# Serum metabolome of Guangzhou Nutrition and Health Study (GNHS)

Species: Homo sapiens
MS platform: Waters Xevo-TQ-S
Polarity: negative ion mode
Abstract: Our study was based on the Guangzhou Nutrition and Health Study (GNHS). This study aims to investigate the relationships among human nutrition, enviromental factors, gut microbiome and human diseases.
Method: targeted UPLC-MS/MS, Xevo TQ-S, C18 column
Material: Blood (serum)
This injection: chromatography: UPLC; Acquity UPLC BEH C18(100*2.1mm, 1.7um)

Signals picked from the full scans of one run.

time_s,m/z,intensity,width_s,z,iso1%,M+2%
288,286.000,2.1e4,1,-,-,-
289,222.000,5.7e4,2,-,-,-
296,286.000,2.5e4,2,-,-,-
297,251.900,2.7e2,2,-,-,-
302,222.000,1.6e4,1,-,-,-
306,222.000,9.9e3,2,-,-,-
312,286.000,2.6e4,1,-,-,-
